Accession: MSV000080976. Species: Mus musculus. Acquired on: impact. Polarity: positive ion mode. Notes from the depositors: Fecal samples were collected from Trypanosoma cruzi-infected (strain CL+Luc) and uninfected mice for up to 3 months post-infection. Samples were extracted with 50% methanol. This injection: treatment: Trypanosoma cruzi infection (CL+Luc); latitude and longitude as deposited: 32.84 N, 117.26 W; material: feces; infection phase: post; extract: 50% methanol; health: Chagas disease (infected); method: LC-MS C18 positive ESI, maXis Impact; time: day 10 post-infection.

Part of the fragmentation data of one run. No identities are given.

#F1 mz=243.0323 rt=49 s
# Product m/z	rel_int
116.0533	13
134.0640	21
162.0590	100
163.0623	9
172.0103	9
190.0222	15
200.0043	8
208.0349	24
226.0414	14
236.0269	11

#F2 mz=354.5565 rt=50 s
# Product m/z	rel_int
134.0646	9
162.0587	100
163.0607	8
199.0432	29
208.0474	63
219.9948	14
236.0242	7
238.0057	20
254.0366	15
256.0169	9

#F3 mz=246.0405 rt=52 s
# Product m/z	rel_int
84.0862	19
120.0839	28
134.0651	32
144.0490	20
162.0577	100
163.0615	71
172.0114	18
208.0316	26
209.0340	17
236.0271	16

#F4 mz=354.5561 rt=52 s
# Product m/z	rel_int
162.0588	100
163.0620	11
185.0460	12
199.0433	33
208.0474	55
219.9946	12
236.0270	8
238.0051	23
254.0355	14
256.0144	9

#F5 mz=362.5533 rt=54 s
# Product m/z	rel_int
150.0596	33
162.0591	100
178.0522	47
199.0452	22
208.0483	53
219.9964	28
236.0248	23
238.0055	39
254.0366	41
256.0157	24

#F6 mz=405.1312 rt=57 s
# Product m/z	rel_int
103.0587	4
120.0849	100
121.0885	11
131.0534	4
149.0637	5
150.0585	7
166.0897	70
167.0936	6
178.0536	4

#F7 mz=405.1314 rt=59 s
# Product m/z	rel_int
103.0595	4
120.0852	100
121.0893	10
131.0542	4
149.0625	4
150.0592	7
166.0895	64
167.0940	6
178.0526	3

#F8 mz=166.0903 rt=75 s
# Product m/z	rel_int
79.0591	8
84.9649	47
91.0593	11
103.0590	78
105.0494	20
117.0609	24
120.0849	100
121.0904	8
128.0542	15
145.0562	10

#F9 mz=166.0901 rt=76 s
# Product m/z	rel_int
77.0447	8
84.9651	42
91.0575	9
103.0588	71
105.0496	16
116.0537	13
117.0614	30
120.0851	100
128.0538	16
146.0632	14

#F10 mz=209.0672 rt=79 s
# Product m/z	rel_int
91.0585	7
118.0691	11
128.0536	51
129.0579	12
144.0490	9
146.0645	100
147.0673	16
148.0423	14
162.0588	15
174.9883	8

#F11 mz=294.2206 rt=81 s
# Product m/z	rel_int
107.0538	19
120.0854	38
149.0657	12
185.9891	13
204.0008	71
205.0050	9
206.1202	55
222.0110	100
223.0147	9
240.0192	20

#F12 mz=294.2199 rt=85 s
# Product m/z	rel_int
107.0534	18
120.0849	48
130.0879	8
149.0652	9
185.9887	11
203.9992	83
206.1216	33
222.0098	100
223.0137	10
240.0214	32

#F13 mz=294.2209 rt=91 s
# Product m/z	rel_int
107.0532	13
120.0852	34
146.0627	6
185.9898	12
204.0000	69
205.0031	9
206.1205	29
222.0103	100
223.0130	15
240.0212	22

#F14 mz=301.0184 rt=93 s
# Product m/z	rel_int
108.0721	27
128.0065	14
164.0287	10
185.0846	35
186.0929	100
204.0352	19
219.0454	11
221.0606	48
223.0565	10
233.9863	11

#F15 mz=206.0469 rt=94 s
# Product m/z	rel_int
103.0589	8
116.0549	8
128.0534	41
144.0470	11
146.0633	100
147.0686	8
156.9763	7
162.0606	16
174.9883	11
184.9722	13

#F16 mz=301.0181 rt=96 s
# Product m/z	rel_int
84.0887	12
107.0646	12
108.0718	19
146.0163	14
164.0245	11
185.0858	35
186.0939	100
204.0358	15
221.0616	68
223.0579	15

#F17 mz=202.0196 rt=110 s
# Product m/z	rel_int
117.0647	18
118.0694	100
132.0856	37
142.0691	30
143.0782	48
144.0845	44
146.0640	76
158.9730	24
176.9836	48
188.0741	15

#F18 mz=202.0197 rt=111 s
# Product m/z	rel_int
118.0694	87
130.0697	28
132.0844	34
142.0682	21
143.0772	53
144.0843	37
146.0633	100
158.9743	16
170.0632	17
176.9840	34

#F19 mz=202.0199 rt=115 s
# Product m/z	rel_int
115.0589	29
118.0691	93
132.0841	25
142.0701	20
143.0768	42
144.0839	40
146.0643	100
159.0956	19
170.0646	22
176.9832	38

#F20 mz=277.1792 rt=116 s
# Product m/z	rel_int
100.0801	28
118.0898	12
119.0539	13
134.9468	10
136.0807	46
198.9314	15
216.9419	19
234.9555	100
236.9523	11
252.9635	19

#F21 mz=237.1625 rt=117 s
# Product m/z	rel_int
72.0859	7
107.0530	100
108.0565	7
120.0834	25
121.0705	7
149.0652	10
198.9310	10
216.9451	12
220.1373	17
234.9521	44

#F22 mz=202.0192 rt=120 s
# Product m/z	rel_int
115.0585	22
118.0695	99
132.0841	29
142.0683	21
143.0764	34
144.0846	45
146.0637	100
158.9748	27
170.0630	20
176.9845	46

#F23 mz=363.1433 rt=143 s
# Product m/z	rel_int
86.0404	16
86.1018	6
114.0963	5
219.0792	5
231.0843	5
260.1063	41
261.1084	6
278.1155	32
304.0948	100
305.0973	10

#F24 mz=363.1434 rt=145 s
# Product m/z	rel_int
86.0399	13
111.0605	6
150.0585	6
176.0735	7
232.1098	9
260.1055	41
261.1081	7
278.1157	59
304.0949	100
305.1025	9

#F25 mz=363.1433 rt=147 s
# Product m/z	rel_int
86.0402	14
113.0750	5
150.0587	5
176.0739	7
232.1121	8
260.1066	31
278.1166	36
279.1177	5
304.0954	100
305.0984	13

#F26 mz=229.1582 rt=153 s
# Product m/z	rel_int
69.0747	5
70.0709	28
72.0868	16
84.0847	3
86.1017	53
87.1063	3
116.0752	100
123.0488	3
129.1057	3
149.0641	5

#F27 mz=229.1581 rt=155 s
# Product m/z	rel_int
70.0714	33
72.0861	13
84.0859	4
86.1017	54
107.0516	2
110.0756	2
116.0750	100
117.0770	3
149.0642	4

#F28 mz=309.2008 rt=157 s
# Product m/z	rel_int
137.1115	100
138.1142	11
220.1835	12
221.1678	50
222.1713	8
262.1946	15
264.2104	69
265.2128	15
266.1893	40
309.2029	33

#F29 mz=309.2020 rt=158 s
# Product m/z	rel_int
137.1113	100
138.1144	10
220.1840	12
221.1685	44
222.2002	7
262.1935	15
264.2102	60
265.2135	14
266.1895	33
309.2033	33

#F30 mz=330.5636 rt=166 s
# Product m/z	rel_int
162.0590	100
163.0623	10
202.0215	9
210.0472	7
220.0312	10
238.0420	13
246.0105	9
256.0522	12
264.0208	21
282.0316	34

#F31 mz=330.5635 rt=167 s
# Product m/z	rel_int
162.0589	100
163.0619	8
202.0211	9
210.0466	7
220.0312	10
238.0418	13
246.0112	8
256.0517	12
264.0211	22
282.0316	33

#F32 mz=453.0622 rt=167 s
# Product m/z	rel_int
162.0579	34
208.0646	12
238.0423	14
246.0137	29
256.0525	16
264.0224	43
282.0307	100
283.0358	14
300.0399	10
453.0598	15

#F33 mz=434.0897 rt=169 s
# Product m/z	rel_int
162.0591	48
163.0624	6
190.0532	9
208.0640	11
230.0459	100
231.0493	6
246.0109	5
264.0212	12
282.0315	24
300.0409	4

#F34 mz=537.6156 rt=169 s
# Product m/z	rel_int
162.0590	100
163.0622	10
190.0535	32
208.0643	48
246.0104	9
264.0213	23
282.0315	42
453.0624	68
454.0659	18
471.0730	20

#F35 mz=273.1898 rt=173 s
# Product m/z	rel_int
84.0858	50
86.1018	100
129.1062	34
130.0711	13
130.0903	43
145.1010	19
147.1164	47
155.0871	12
162.0602	21
187.1478	42

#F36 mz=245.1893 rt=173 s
# Product m/z	rel_int
86.1022	45
144.0487	25
155.1220	16
162.0588	100
192.0368	16
202.0214	15
210.0468	35
220.0316	32
228.0565	17
238.0427	21

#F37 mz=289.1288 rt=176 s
# Product m/z	rel_int
84.0850	18
86.1018	10
129.1060	23
132.1060	10
143.1213	12
162.0573	11
217.1076	100
220.0307	10
282.0323	12
289.1271	59

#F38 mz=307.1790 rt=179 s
# Product m/z	rel_int
70.0710	100
82.0706	10
84.0860	15
112.0916	72
128.0752	32
137.0635	36
170.0999	27
203.0377	20
221.0464	15
307.1808	22

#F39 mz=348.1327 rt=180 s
# Product m/z	rel_int
105.0618	12
129.1064	14
132.0486	67
133.0567	8
216.1160	8
244.1123	38
248.1442	26
330.1221	100
331.1254	21
348.1327	85

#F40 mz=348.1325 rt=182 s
# Product m/z	rel_int
105.0634	12
129.1056	9
132.0484	55
176.0751	11
244.1117	32
248.1422	15
329.1163	9
330.1214	100
331.1234	11
348.1320	71

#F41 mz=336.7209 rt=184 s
# Product m/z	rel_int
70.0715	25
84.0862	27
86.1017	100
129.1056	30
130.0901	42
147.1172	26
157.1375	72
185.1324	37
258.1477	37
276.1571	23

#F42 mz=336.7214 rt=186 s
# Product m/z	rel_int
84.0861	16
86.1015	100
129.1057	45
130.0899	29
147.1172	40
157.1376	94
185.1327	35
258.1476	50
276.1575	31
289.2049	57

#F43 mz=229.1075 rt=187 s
# Product m/z	rel_int
128.0533	26
146.0636	100
183.0939	12
184.0101	22
186.0262	10
202.0198	37
204.0360	6
220.0309	52
222.0457	7
229.1070	10

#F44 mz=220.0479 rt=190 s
# Product m/z	rel_int
107.0545	23
128.0535	43
132.0494	12
145.0562	12
146.0641	100
156.0595	11
184.0112	19
186.0272	12
202.0197	37
204.0343	13

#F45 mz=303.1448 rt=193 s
# Product m/z	rel_int
130.0704	16
132.0855	43
142.0692	11
146.0637	9
159.0958	100
160.0996	18
170.0640	18
186.1060	11
231.1242	56
303.1447	39

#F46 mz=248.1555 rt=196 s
# Product m/z	rel_int
84.0859	12
91.0592	9
107.0535	12
112.1166	22
113.0752	13
131.0532	11
155.1221	59
210.0709	15
225.0943	100
226.0973	13

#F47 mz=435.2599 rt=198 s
# Product m/z	rel_int
86.1016	100
177.0586	45
178.0609	57
185.1669	57
199.1089	68
204.1392	55
227.1059	74
285.1044	56
311.2090	42
329.1893	44

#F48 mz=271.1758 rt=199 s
# Product m/z	rel_int
107.0536	100
112.1163	37
121.0690	19
135.0479	17
150.0715	46
155.1220	47
163.0798	22
165.0957	17
191.0738	38
223.0313	18

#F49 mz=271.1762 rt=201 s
# Product m/z	rel_int
84.0858	16
107.0536	100
112.1163	34
121.0690	17
135.0483	17
150.0718	49
155.1219	48
163.0791	21
165.0952	18
191.0737	35

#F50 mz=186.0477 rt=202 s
# Product m/z	rel_int
91.0594	30
103.0595	37
104.0545	26
105.0488	36
107.0536	99
121.0683	100
133.0009	33
151.0112	32
169.0194	28
177.0254	25

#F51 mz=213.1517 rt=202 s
# Product m/z	rel_int
79.0591	15
83.0550	6
91.0593	7
93.0743	27
97.0697	7
107.0902	15
133.1048	12
135.1206	100
136.1249	9
149.1363	6

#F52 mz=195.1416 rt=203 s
# Product m/z	rel_int
79.0603	17
91.0606	18
93.0750	25
105.0487	9
105.0741	7
107.0888	25
133.1073	9
135.1208	100
136.1216	7
137.0636	9

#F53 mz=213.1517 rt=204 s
# Product m/z	rel_int
79.0594	23
91.0593	11
93.0747	25
95.0535	8
105.0739	8
107.0906	16
133.1047	16
135.1214	100
136.1248	10
149.1382	8

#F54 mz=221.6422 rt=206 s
# Product m/z	rel_int
72.0868	4
105.0498	4
107.0538	100
108.0566	7
121.0688	4
134.0644	5
144.0480	7
149.0634	4
162.0591	33
206.1210	24

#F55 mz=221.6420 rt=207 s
# Product m/z	rel_int
105.0488	5
107.0535	100
108.0570	7
116.0535	5
121.0698	5
134.0647	5
144.0482	12
162.0588	50
163.0614	5
206.1210	23

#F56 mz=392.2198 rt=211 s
# Product m/z	rel_int
86.1022	20
88.0814	16
98.1011	71
120.0853	27
142.1259	8
155.1201	16
171.1527	34
199.1476	100
319.1755	95
320.1764	12

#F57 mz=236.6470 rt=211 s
# Product m/z	rel_int
107.0538	57
122.0394	10
137.0641	100
138.0674	8
145.0784	9
147.0939	12
173.0751	13
191.0842	18
206.1212	16
234.0107	7

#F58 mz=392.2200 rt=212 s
# Product m/z	rel_int
86.1010	7
98.1016	20
120.0854	11
136.0805	7
155.1206	7
171.1519	11
199.1476	25
235.1189	7
319.1760	100
320.1803	16

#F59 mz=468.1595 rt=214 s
# Product m/z	rel_int
137.0638	14
206.1209	82
236.1314	36
250.1463	13
277.1923	7
294.2201	7
307.2041	7
324.2293	8
455.2552	33
468.1592	100

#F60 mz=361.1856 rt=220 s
# Product m/z	rel_int
70.0701	2
86.1014	2
110.0759	2
120.0857	3
137.0651	4
145.1043	2
289.1648	100
290.1672	14
303.1832	2
361.1853	67
